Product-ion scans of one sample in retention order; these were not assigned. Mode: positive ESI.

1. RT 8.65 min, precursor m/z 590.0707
99.0852 3252; 115.0802 2330; 117.0962 9077; 133.0910 4734; 175.1383 4624; 233.1818 3010; 313.2010 6021; 331.2101 4805; 389.2545 10000; 390.2600 2864; 393.2127 5908; 411.2548 2500; 440.2741 2427; 447.2953 7607; 448.3010 3555; 469.2902 2683; 498.8128 2488; 505.3383 6675; 509.2980 2876; 563.3795 3374; 567.3345 6699; 587.3855 2294.

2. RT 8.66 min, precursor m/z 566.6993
99.0865 522; 115.0799 529; 117.0970 1574; 157.1268 1074; 175.1374 1193; 313.2045 1062; 331.2153 865; 377.1812 489; 389.2577 1353; 432.2589 507; 435.2252 570; 447.2976 1599; 448.3002 462; 487.3269 477; 493.2635 529; 505.3379 1320; 519.3155 466; 547.6945 489; 551.2963 447; 563.3760 1085; 564.3849 880; 566.6957 10000.

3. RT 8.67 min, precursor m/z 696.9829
99.0873 3408; 115.0796 3359; 117.0596 3071; 117.0961 10000; 157.1087 3755; 157.1273 2917; 175.1381 4578; 313.2025 2725; 331.1790 2224; 331.2108 2385; 389.2158 4294; 389.2535 5679; 447.2630 5244; 447.2924 4578; 505.3013 4497; 563.3448 3643; 621.3870 5010; 670.4619 2942; 670.9589 3264; 679.4227 3345; 693.4712 9346; 693.9748 3601.

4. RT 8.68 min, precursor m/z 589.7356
99.0859 2986; 117.0961 9600; 133.0909 3860; 157.1085 5186; 175.1371 4446; 233.1790 4229; 313.2013 4783; 331.2140 6377; 371.2385 3306; 382.7293 3037; 389.2560 8740; 393.2080 6006; 429.2826 3071; 440.2677 4814; 447.2966 10000; 451.2482 5806; 505.3372 8740; 509.2953 3657; 563.3841 3506; 567.3360 6157; 586.3734 5000; 586.7117 3340.

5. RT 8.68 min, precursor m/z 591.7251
99.0868 597; 117.0960 1395; 133.0913 430; 157.1085 416; 175.1376 759; 233.1781 439; 313.2009 701; 331.2096 813; 371.2420 422; 389.2529 1528; 390.2592 547; 393.2119 886; 440.2686 557; 447.2963 1694; 469.2910 655; 498.3148 536; 505.3376 798; 527.3322 376; 563.3729 559; 567.3363 686; 589.3674 536; 591.7220 10000.

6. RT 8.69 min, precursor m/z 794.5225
87.0506 208; 99.0864 216; 103.0449 310; 117.0963 638; 157.1084 283; 157.1269 197; 175.1372 475; 186.1286 408; 233.1776 243; 331.2115 244; 389.2525 390; 405.2139 202; 447.2930 387; 463.2576 235; 505.3380 273; 521.2977 210; 579.3392 229; 637.3757 234; 695.4199 326; 753.4617 299; 791.8411 238; 794.5213 10000.

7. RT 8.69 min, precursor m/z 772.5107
99.0862 297; 103.0447 208; 115.0811 188; 117.0953 550; 157.1090 363; 157.1267 253; 175.1378 468; 186.1295 259; 215.1492 206; 233.1796 307; 313.2020 264; 389.2531 433; 419.2290 310; 447.2961 378; 477.2736 191; 505.3328 218; 535.3127 279; 593.3516 300; 651.3937 387; 709.4361 328; 767.4764 309; 772.5074 10000.

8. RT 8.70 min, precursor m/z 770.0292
99.0867 2690; 103.0446 2522; 115.0808 2737; 117.0961 10000; 157.1103 2108; 157.1260 3142; 175.1376 8037; 186.1295 2771; 233.1792 3201; 361.1836 2178; 389.2542 3645; 419.2268 3318; 447.2944 3247; 477.2666 2593; 505.3352 2761; 535.3103 2145; 563.3772 1868; 593.3534 2299; 651.3945 2559; 709.4340 2646; 767.4783 3516; 768.4825 2361.

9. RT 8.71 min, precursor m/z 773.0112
99.0871 241; 103.0455 304; 117.0966 694; 157.1085 229; 157.1272 266; 175.1375 755; 186.1274 259; 233.1777 257; 331.2119 213; 361.1862 212; 389.2528 408; 419.2260 314; 447.2945 306; 477.2682 259; 505.3357 310; 535.3102 239; 563.3777 266; 593.3489 218; 651.3949 370; 709.4357 449; 767.4797 407; 773.0096 10000.

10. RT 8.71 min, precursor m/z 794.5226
99.0866 201; 103.0442 257; 117.0956 635; 157.1075 406; 157.1282 288; 175.1372 540; 186.1295 378; 215.1510 197; 233.1787 296; 331.2130 291; 347.1688 235; 389.2515 357; 405.2068 193; 447.2934 361; 505.3356 332; 521.2959 226; 563.3790 237; 579.3342 261; 637.3740 320; 695.4171 346; 753.4589 329; 794.5216 10000.

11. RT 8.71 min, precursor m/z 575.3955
87.0495 3003; 99.0861 3789; 115.0802 2664; 117.0963 6753; 157.1098 3245; 157.1277 2947; 175.1379 8369; 177.1167 3320; 255.1608 2607; 313.1974 4673; 331.2123 5894; 349.1870 4353; 389.2530 10000; 390.2554 3752; 445.2808 2703; 447.2984 8989; 465.2689 5327; 505.3305 8501; 523.3140 4146; 563.3745 6509; 572.0301 2888; 573.4255 2571.

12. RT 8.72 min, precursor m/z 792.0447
103.0459 2021; 115.0809 3169; 117.0957 9263; 157.1280 3777; 175.1372 7021; 186.1282 2896; 233.1789 5234; 313.2018 2827; 347.1702 1940; 389.2541 2732; 405.2109 2234; 447.2941 4263; 463.2556 2739; 505.3410 2069; 521.2928 2473; 579.3370 2473; 637.3729 2808; 695.4231 1816; 753.4601 4167; 788.0333 3545; 788.5345 10000; 789.0326 5913.

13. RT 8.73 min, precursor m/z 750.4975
103.0448 295; 117.0962 605; 157.1089 347; 175.1383 393; 186.1284 281; 233.1789 163; 331.2102 180; 375.2014 189; 389.2552 319; 433.2415 203; 447.2935 315; 491.2868 269; 505.3368 237; 549.3236 277; 607.3690 245; 665.4073 367; 723.4533 224; 747.4892 746; 747.8202 714; 748.1560 570; 748.4930 337; 750.4950 10000.

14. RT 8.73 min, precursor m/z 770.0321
99.0870 3494; 103.0444 3149; 117.0963 9771; 157.1099 4209; 157.1253 4102; 172.0953 3545; 175.1377 10000; 186.1276 3921; 233.1785 5898; 313.2025 3125; 361.1865 3691; 389.2540 4980; 419.2274 4644; 447.2984 5117; 477.2679 4651; 505.3384 3420; 535.3113 3306; 593.3561 3142; 651.3932 6504; 709.4399 4233; 766.5252 4839; 767.4796 7036.

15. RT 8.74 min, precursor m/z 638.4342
87.0491 3870; 89.0656 3721; 99.0859 3477; 117.0959 10000; 133.0919 6968; 144.0837 2917; 157.1269 3442; 175.1368 7393; 177.1178 5952; 197.1200 2935; 233.1779 3884; 389.2595 4524; 405.2445 3425; 433.2764 3018; 447.2948 6182; 463.2872 2820; 505.3373 8296; 563.3791 3247; 581.0566 3000; 621.4233 3018; 635.4249 5625; 635.7500 5312.

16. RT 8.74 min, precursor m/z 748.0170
99.0864 4576; 103.0443 3999; 115.0805 3199; 117.0960 10000; 157.1090 3877; 157.1269 6223; 175.1383 9483; 186.1285 4201; 233.1788 6170; 375.2012 3565; 389.2523 6481; 433.2434 4278; 447.2952 4834; 491.2849 4642; 505.3352 4278; 549.3245 4596; 607.3684 3784; 665.4120 4874; 723.4531 4874; 744.8478 3199; 745.1812 4460; 745.5063 2712.

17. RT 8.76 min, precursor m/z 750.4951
103.0436 291; 117.0961 635; 157.1100 275; 157.1266 277; 175.1373 499; 186.1277 269; 233.1772 269; 313.2049 266; 389.2528 372; 433.2394 224; 447.2948 367; 491.2844 213; 505.3332 271; 549.3242 269; 607.3677 295; 665.4095 330; 723.4562 347; 747.4851 767; 747.8212 748; 748.1534 596; 748.4917 334; 750.4954 10000.

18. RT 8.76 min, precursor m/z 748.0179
103.0438 2847; 117.0960 10000; 157.1086 4218; 157.1265 4258; 175.1371 7748; 186.1290 3843; 233.1767 5204; 375.2036 3031; 389.2527 5560; 433.2415 3078; 447.2927 3930; 491.2847 2896; 505.3391 2780; 549.3234 3277; 563.3771 2773; 607.3697 4129; 665.4058 3739; 723.4555 3882; 744.5046 3639; 744.8483 2896; 745.1777 3625; 745.5106 3373.

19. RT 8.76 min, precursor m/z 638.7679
89.0656 3762; 108.0902 2415; 115.0806 2666; 117.0961 10000; 133.0918 3572; 144.0818 3188; 157.1079 2947; 157.1258 2556; 175.1379 6621; 177.1168 3320; 233.1797 2424; 313.1990 2334; 331.2118 2615; 389.2545 4165; 447.2964 6831; 481.2619 2927; 505.3408 4971; 539.3043 2605; 542.3395 2756; 563.3790 3159; 597.3454 3098; 621.4204 3179.

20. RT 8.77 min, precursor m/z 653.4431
87.0521 2600; 99.0863 4934; 115.0807 3433; 117.0962 10000; 133.0905 4075; 157.1260 2803; 175.1371 6729; 177.1163 3540; 233.1790 4585; 313.2009 3096; 389.2529 6553; 447.2922 7974; 448.2649 2788; 505.3388 5977; 525.2917 2776; 563.3768 4451; 564.3493 2830; 583.3333 3311; 641.3765 5122; 642.3843 2788; 650.0862 3567; 650.4047 3687.

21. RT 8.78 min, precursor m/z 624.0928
89.0649 2006; 99.0872 1794; 117.0967 5581; 133.0903 3499; 157.1277 3652; 175.1350 3013; 177.1156 2238; 233.1788 3025; 313.2032 2041; 331.2120 2856; 389.2545 4250; 433.2695 1718; 437.2371 2542; 447.2968 6646; 491.3120 2174; 495.2776 1978; 505.3370 4097; 563.3756 3862; 611.3641 3032; 620.7313 1991; 621.4148 3687; 622.0302 10000.

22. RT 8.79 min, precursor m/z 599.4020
89.0664 962; 99.0860 1284; 115.0791 1016; 117.0959 2437; 175.1390 2305; 233.1796 1085; 331.2116 1370; 363.1626 1279; 371.2453 1098; 389.2551 2156; 421.2058 1080; 447.2943 2585; 483.2939 1053; 505.3363 1593; 541.3306 1438; 563.3800 1094; 595.3331 1329; 596.0606 7236; 596.3924 10000; 596.7266 4238; 597.0643 2223; 597.3989 1061.

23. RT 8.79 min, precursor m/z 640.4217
89.0659 560; 117.0963 1243; 133.0900 703; 144.0823 432; 175.1379 565; 177.1187 372; 233.1791 513; 313.1988 413; 331.2083 506; 371.2479 410; 389.2534 1077; 447.2947 1663; 484.2928 392; 505.3369 1004; 539.3065 597; 563.3735 913; 564.3839 430; 597.3436 529; 621.4194 435; 637.4013 441; 637.7341 404; 640.4212 10000.

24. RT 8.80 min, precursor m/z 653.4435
87.0501 1943; 89.0661 2595; 99.0868 2269; 115.0822 2146; 117.0963 10000; 133.0903 3459; 157.1264 2450; 175.1387 6416; 233.1801 3562; 389.2532 4563; 447.2976 6348; 505.3394 4258; 525.2900 3687; 563.3780 2269; 583.3336 1989; 595.4010 1887; 621.4275 1899; 641.3771 2988; 649.7477 4045; 650.0872 7617; 650.4177 5933; 650.7584 2720.

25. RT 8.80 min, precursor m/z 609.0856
89.0654 2485; 99.0861 3315; 115.0820 1743; 117.0957 10000; 133.0902 3809; 175.1385 5171; 177.1175 2305; 233.1792 2333; 313.1975 2162; 331.2130 2810; 371.2413 1904; 389.2516 5430; 393.2105 2837; 407.1931 2629; 447.2933 5190; 448.2975 1886; 469.2957 1866; 505.3333 4419; 563.3809 3687; 567.3370 2277; 606.0556 3496; 606.3944 3533.

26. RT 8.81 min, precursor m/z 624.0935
89.0642 2319; 115.0806 3416; 117.0963 9233; 133.0920 3862; 157.1258 2136; 175.1376 6001; 177.1172 2495; 233.1797 2056; 313.2018 3218; 331.2106 2686; 389.2548 5903; 437.2391 4382; 447.2944 6694; 495.2780 2444; 505.3328 4507; 553.3234 3210; 563.3765 4331; 611.3661 3650; 612.3670 2195; 621.0740 2085; 621.4214 4661; 622.0312 10000.

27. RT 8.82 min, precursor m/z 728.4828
99.0856 181; 115.0804 148; 117.0600 216; 117.0965 515; 157.1107 164; 157.1274 228; 175.1369 396; 186.1288 196; 233.1783 161; 313.2040 150; 331.2138 182; 389.2168 283; 389.2513 413; 447.2589 283; 447.2953 329; 505.3104 317; 563.3420 242; 621.3839 285; 679.4337 282; 699.4854 183; 703.7961 179; 728.4821 10000.

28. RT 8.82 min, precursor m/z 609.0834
89.0661 3127; 99.0847 3489; 115.0802 3303; 117.0964 9707; 133.0914 5254; 157.1278 4036; 175.1382 8594; 177.1147 4583; 233.1769 4919; 313.1976 3081; 331.2134 5781; 371.2391 3210; 389.2539 7432; 393.2101 4836; 447.2943 10000; 448.3029 3174; 451.2539 3337; 469.2928 3093; 505.3310 6196; 509.2928 3489; 563.3782 4722; 606.0601 3350.

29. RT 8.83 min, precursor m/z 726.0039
99.0861 2744; 115.0795 2817; 117.0599 3757; 117.0963 10000; 157.1282 2832; 175.1381 8901; 186.1284 3779; 233.1815 4138; 313.2021 2487; 389.2156 4980; 389.2556 5479; 447.2628 5200; 447.2920 5635; 505.3004 4006; 505.3338 4160; 563.3533 5122; 621.3894 5259; 679.4292 4387; 699.4849 4080; 699.9778 2678; 722.4943 2751; 723.1273 2817.

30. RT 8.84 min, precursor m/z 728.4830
99.0856 222; 117.0597 300; 117.0957 587; 157.1083 287; 157.1259 162; 175.1379 458; 186.1252 239; 233.1812 198; 313.2020 212; 331.2125 180; 389.2211 347; 389.2542 382; 447.2599 360; 447.2923 359; 505.3073 344; 563.3413 226; 563.3739 216; 621.3841 272; 679.4246 316; 699.4785 220; 703.7908 131; 728.4827 10000.

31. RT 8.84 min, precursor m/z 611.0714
89.0655 351; 117.0963 1315; 133.0921 564; 175.1388 637; 233.1770 389; 313.2047 484; 331.2160 484; 389.2539 1389; 390.2552 403; 393.2119 612; 447.2971 1270; 448.2977 386; 469.2894 376; 505.3356 890; 506.3374 418; 509.2950 375; 563.3757 717; 567.3419 470; 608.7147 322; 609.0385 376; 609.3605 382; 611.0695 10000.

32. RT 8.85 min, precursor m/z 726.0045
99.0854 3586; 117.0608 3035; 117.0964 9473; 157.1263 4863; 175.1380 10000; 186.1280 4502; 233.1786 5938; 313.1980 2440; 331.2101 2440; 389.2211 5020; 389.2509 3923; 447.2953 6035; 505.3003 4485; 505.3357 4426; 563.3431 4121; 621.3867 4006; 679.4291 4287; 699.4791 3479; 699.9823 2917; 703.7905 2720; 721.9911 2440; 722.4973 5747.

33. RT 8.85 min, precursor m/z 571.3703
87.0492 355; 99.0864 411; 117.0965 690; 175.1379 685; 233.1783 540; 255.1596 389; 331.2061 422; 333.1571 790; 371.2426 518; 389.2513 776; 390.2692 333; 391.1917 424; 429.2881 422; 447.2951 1099; 449.2349 424; 468.2796 564; 497.3138 473; 505.3395 972; 526.8303 384; 552.7032 365; 563.3785 526; 571.3701 10000.

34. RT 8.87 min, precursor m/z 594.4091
99.0863 2983; 117.0962 6431; 133.0920 3184; 157.1293 2573; 175.1380 4800; 233.1798 3503; 313.2020 3804; 331.2097 3230; 349.1842 3906; 371.2415 3740; 389.2552 10000; 407.2270 3877; 418.2574 3247; 447.2935 8521; 465.2704 2793; 505.3345 9971; 523.3101 2673; 563.3729 4736; 581.3528 5840; 591.3852 2537; 591.7208 3350; 591.8815 2664.

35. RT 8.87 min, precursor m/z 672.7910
89.0657 570; 99.0865 305; 115.0817 285; 117.0958 543; 133.0915 524; 157.1257 376; 175.1384 673; 177.1176 510; 389.2541 244; 405.2461 263; 447.2906 240; 505.3341 334; 563.3745 329; 615.0855 437; 637.4186 360; 641.4434 307; 669.4442 1138; 669.7716 382; 669.8943 238; 669.9535 1148; 670.4581 10000; 670.9605 6641.

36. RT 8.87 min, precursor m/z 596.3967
87.0508 550; 115.0802 429; 117.0962 1261; 133.0914 510; 157.1292 467; 175.1373 1061; 233.1767 402; 313.2033 667; 331.2113 814; 349.1877 597; 371.2419 597; 389.2510 1589; 447.2922 1801; 448.2996 537; 476.2977 446; 505.3318 1162; 506.3408 395; 523.3112 501; 563.3768 1032; 581.3531 711; 593.3851 409; 596.3939 10000.

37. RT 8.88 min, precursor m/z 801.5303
99.0857 229; 103.0445 277; 117.0964 583; 157.1087 287; 157.1272 237; 175.1372 627; 186.1291 421; 233.1774 276; 313.2022 224; 361.1843 217; 389.2519 349; 419.2258 225; 447.2957 370; 477.2700 222; 505.3407 289; 535.3152 327; 563.3777 297; 593.3525 283; 651.3959 379; 709.4332 409; 767.4819 354; 801.5295 10000.

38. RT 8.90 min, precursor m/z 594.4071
99.0862 3379; 115.0811 4890; 117.0964 8901; 133.0911 4436; 175.1391 6470; 177.1191 3284; 331.2120 4807; 349.1868 6030; 371.2440 3296; 389.2525 9546; 407.2273 6416; 418.2588 3489; 429.2874 3750; 447.2899 10000; 505.3380 6978; 523.3179 3901; 563.3747 7583; 581.3446 3833; 591.0477 5620; 591.3862 8999; 591.8746 3708; 592.1273 4795.

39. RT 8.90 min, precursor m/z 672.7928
89.0658 683; 115.0800 442; 117.0961 1534; 133.0906 1019; 157.1276 606; 166.0932 421; 175.1386 846; 177.1168 720; 233.1789 470; 389.2518 649; 447.2983 974; 491.3188 400; 505.3401 678; 614.7496 403; 615.0801 536; 615.4158 442; 669.3951 445; 669.4497 1823; 669.7715 431; 669.9520 1498; 670.4586 10000; 670.9602 7236.

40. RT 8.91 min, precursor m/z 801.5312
99.0868 224; 103.0445 257; 117.0963 583; 157.1091 345; 157.1272 253; 175.1368 587; 186.1292 392; 233.1789 274; 313.2007 192; 331.2121 209; 389.2527 311; 419.2284 247; 447.2960 516; 477.2687 284; 505.3374 311; 535.3098 388; 563.3755 193; 593.3506 316; 651.3929 382; 709.4344 380; 767.4772 436; 801.5293 10000.

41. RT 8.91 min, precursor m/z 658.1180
89.0659 3584; 99.0854 3284; 115.0813 3967; 117.0960 10000; 133.0909 5596; 144.0818 3254; 157.1264 2227; 166.0959 2507; 175.1377 9375; 177.1171 4080; 233.1815 2854; 331.2122 3171; 389.2534 3743; 447.2937 5181; 491.3139 2311; 505.3358 2966; 563.3776 3142; 565.3563 2319; 593.3957 2834; 654.7553 3518; 655.0851 3862; 655.4303 3677.

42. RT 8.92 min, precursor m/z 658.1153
87.0507 3708; 89.0657 3228; 99.0865 5376; 115.0816 3333; 117.0967 10000; 133.0898 6782; 157.1274 5034; 175.1375 5234; 177.1180 5400; 233.1789 3228; 331.2099 3240; 389.2531 8062; 447.2956 8027; 477.3052 2642; 505.3330 4238; 539.2986 3086; 563.3738 2922; 593.3912 2642; 621.4200 3274; 655.0916 4849; 655.3857 4297; 655.4361 2898.

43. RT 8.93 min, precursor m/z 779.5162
99.0861 243; 103.0443 285; 115.0807 186; 117.0962 560; 157.1105 233; 157.1264 244; 175.1368 501; 186.1290 369; 313.2017 225; 331.2126 191; 375.2031 254; 389.2525 437; 433.2444 274; 447.2982 421; 491.2874 262; 505.3353 231; 549.3287 264; 607.3645 286; 621.4179 228; 665.4150 278; 723.4506 271; 779.5168 10000.

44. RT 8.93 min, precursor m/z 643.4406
89.0653 3401; 99.0858 3457; 103.0448 2729; 117.0965 10000; 133.0918 5459; 157.1270 3992; 175.1381 6543; 177.1185 4626; 233.1797 3738; 347.2080 2495; 389.2495 3625; 391.2342 2374; 405.2503 2524; 419.2605 2898; 447.2963 3972; 451.2235 3010; 505.3357 2915; 563.3784 4382; 579.3706 2852; 640.0864 4514; 640.4171 8438; 640.7526 3354.

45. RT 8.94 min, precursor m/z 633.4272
103.0456 605; 115.0814 727; 117.0961 1567; 133.0902 781; 175.1379 1267; 233.1811 723; 331.2130 598; 389.2509 1093; 407.1923 638; 447.2936 1351; 477.3022 481; 505.3046 540; 505.3376 1119; 563.3771 1101; 581.3196 724; 621.4152 664; 630.0834 9058; 630.4158 10000; 630.7506 7554; 631.0817 2954; 631.4151 1234; 631.7383 533.

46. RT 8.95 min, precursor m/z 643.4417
87.0503 3599; 89.0667 2249; 99.0857 3320; 115.0800 3423; 117.0971 10000; 133.0908 6812; 157.1264 2605; 175.1381 5107; 177.1184 3562; 233.1797 2109; 331.2103 2328; 389.2527 5586; 447.2967 5459; 505.3354 4373; 563.3802 2971; 579.3680 2416; 621.4254 3066; 625.3821 1854; 640.0774 2876; 640.4205 6890; 640.7567 2408; 641.4287 1869.

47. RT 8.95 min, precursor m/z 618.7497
87.0488 821; 89.0653 876; 99.0865 1039; 115.0801 1460; 117.0962 2305; 157.1275 1103; 175.1363 2031; 313.2057 952; 331.2116 940; 363.1648 1694; 389.2562 3193; 421.2080 1650; 429.2817 821; 447.2960 2292; 454.2681 992; 505.3323 1599; 563.3793 2471; 615.4075 6841; 615.7410 10000; 616.0732 4446; 616.4100 2352; 616.7332 1170.

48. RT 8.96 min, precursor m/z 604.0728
87.0500 3958; 103.0451 5601; 117.0970 10000; 133.0933 3809; 157.1294 3350; 175.1390 8262; 233.1792 4761; 313.2005 3596; 319.1363 5024; 331.2143 4072; 377.1777 4351; 389.2532 9951; 435.2183 3301; 447.2949 8950; 461.2790 3613; 505.3410 6914; 551.3111 3499; 563.3753 5894; 581.3904 3711; 600.7246 5322; 601.0596 8276; 601.3926 5552.

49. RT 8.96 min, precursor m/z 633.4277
99.0865 379; 115.0809 334; 117.0963 956; 133.0903 468; 157.1275 367; 175.1387 597; 177.1168 330; 233.1767 274; 331.2133 374; 389.2170 282; 389.2524 487; 447.2968 870; 505.3326 603; 563.3693 521; 581.3139 241; 621.4149 307; 630.0837 6934; 630.4160 10000; 630.7513 5474; 631.0853 2834; 631.4185 925; 631.7590 592.

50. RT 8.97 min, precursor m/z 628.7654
81.0370 2113; 87.0492 2588; 89.0658 3335; 99.0858 2935; 115.0817 3232; 117.0962 10000; 133.0913 5894; 157.1274 4124; 175.1374 6357; 177.1172 2578; 233.1790 2074; 313.1976 3162; 389.2561 6665; 393.2109 2712; 447.2566 2949; 447.2944 6245; 449.2747 2169; 505.3382 6089; 563.3789 4275; 621.4196 2966; 625.4001 3943; 625.7444 4124.

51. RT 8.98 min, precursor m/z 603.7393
87.0497 2180; 103.0445 1716; 115.0812 1652; 117.0961 4631; 175.1369 3691; 233.1794 2859; 313.2029 2949; 331.2134 1807; 377.1810 1729; 389.2528 4612; 447.2968 3928; 448.2977 1691; 461.2788 1575; 493.2642 2162; 505.3396 3767; 519.3156 1683; 551.3076 2084; 563.3743 2852; 600.7297 8896; 601.0657 10000; 601.4009 5146; 601.7328 2380.

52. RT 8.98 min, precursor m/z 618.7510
87.0509 547; 99.0862 565; 115.0806 490; 117.0970 1571; 133.0908 548; 157.1234 413; 175.1379 1016; 313.2043 581; 331.2164 408; 363.1639 446; 389.2539 1146; 393.2066 411; 447.2914 1168; 454.2694 356; 505.3370 978; 563.3748 579; 595.3290 432; 615.4090 6680; 615.7416 10000; 616.0758 4656; 616.4105 2690; 616.7421 775.

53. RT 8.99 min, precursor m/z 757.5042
99.0866 193; 115.0804 201; 117.0602 257; 117.0965 620; 157.1102 329; 175.1376 533; 186.1299 404; 233.1800 370; 313.1988 177; 331.2114 202; 389.2161 320; 389.2531 353; 447.2598 334; 447.2921 486; 505.3054 342; 563.3452 237; 563.3734 300; 621.3846 351; 621.4185 229; 679.4296 338; 737.4735 471; 757.5040 10000.

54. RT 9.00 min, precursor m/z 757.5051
99.0856 199; 115.0807 225; 117.0596 188; 117.0968 883; 157.1084 200; 157.1270 288; 175.1378 387; 186.1286 241; 233.1793 357; 313.2013 215; 331.2091 233; 389.2191 383; 389.2517 524; 447.2634 350; 447.2920 491; 505.3346 381; 563.3447 339; 621.3864 282; 679.4287 358; 737.4725 403; 738.4767 190; 757.5038 10000.

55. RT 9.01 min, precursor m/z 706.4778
89.0659 2138; 99.0857 2127; 115.0821 1558; 117.0967 4747; 133.0912 2824; 144.0814 1389; 157.1263 1758; 166.0964 1504; 175.1388 3183; 177.1183 1807; 188.1078 1344; 233.1788 1324; 389.2487 1531; 447.2961 1227; 505.3346 1107; 651.4329 1286; 670.4572 2886; 670.9621 1707; 681.4421 1141; 703.4685 1352; 703.7961 2045; 706.4697 10000.

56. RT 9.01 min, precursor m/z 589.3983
87.0500 2710; 103.0437 2837; 117.0962 6499; 175.1362 3984; 233.1794 2996; 313.1991 3296; 331.2078 3066; 389.2545 5156; 391.2001 3110; 439.2668 2847; 447.2968 7690; 497.3005 2434; 505.3367 6372; 507.2797 2812; 561.3660 2527; 563.3830 4695; 565.3157 2239; 586.0570 5708; 586.3889 10000; 586.7222 6167; 587.0606 2996; 587.5447 2262.

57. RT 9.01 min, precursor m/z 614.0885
89.0648 2969; 99.0865 3340; 115.0810 2888; 117.0967 8320; 133.0918 3071; 157.1277 2480; 175.1380 6533; 313.2021 2961; 331.2060 3210; 349.1884 2319; 371.2397 2283; 389.2518 7417; 407.2307 2605; 447.2927 6943; 505.3354 4216; 523.3129 2612; 563.3813 3516; 610.7263 2554; 611.0692 4866; 611.3918 8408; 611.8924 10000; 612.3991 2837.

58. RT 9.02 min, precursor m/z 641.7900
87.0496 811; 99.0867 829; 117.0967 2344; 133.0927 1072; 175.1380 2256; 177.1154 1093; 313.2034 1279; 331.2142 1050; 389.2553 2356; 437.2355 1019; 447.2937 2410; 491.3042 1290; 505.3348 2062; 563.3766 1584; 611.3646 1393; 615.7449 1143; 616.0785 1266; 621.4188 934; 639.4143 10000; 639.6610 892; 639.7500 8628; 640.0837 6426.

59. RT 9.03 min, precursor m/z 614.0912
99.0850 3335; 115.0812 3745; 117.0960 9897; 133.0919 5688; 157.1276 3225; 175.1379 6309; 177.1176 3540; 233.1795 3101; 313.2028 4275; 331.2120 5308; 349.1848 5396; 389.2528 8164; 407.2260 3179; 418.2574 3572; 447.2954 10000; 465.2718 3059; 505.3333 8052; 523.3170 3044; 563.3734 6836; 581.3544 3684; 611.3895 8843; 611.8907 7114.

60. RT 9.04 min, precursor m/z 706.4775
89.0659 4574; 99.0866 3853; 115.0797 3587; 117.0955 10000; 133.0901 6578; 144.0819 3302; 157.1267 4171; 175.1380 7516; 177.1171 3690; 233.1802 2657; 389.2553 3225; 393.2113 2502; 447.2865 3312; 505.3341 3112; 563.3721 3250; 623.3943 2597; 648.7700 4574; 649.1027 4833; 649.4373 2657; 670.9550 3405; 703.4575 3793; 703.7917 3758.

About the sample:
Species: Mus musculus
Acquired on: impact
Latitude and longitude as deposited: 32.84 N, 117.26 W
Material: feces
Time: day 10 post-infection
Method: LC-MS C18 positive ESI, maXis Impact
Treatment: uninfected control
Extract: 50% methanol
Infection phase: post
Health: healthy
Keywords: Chagas, fecal, Trypanosoma cruzi
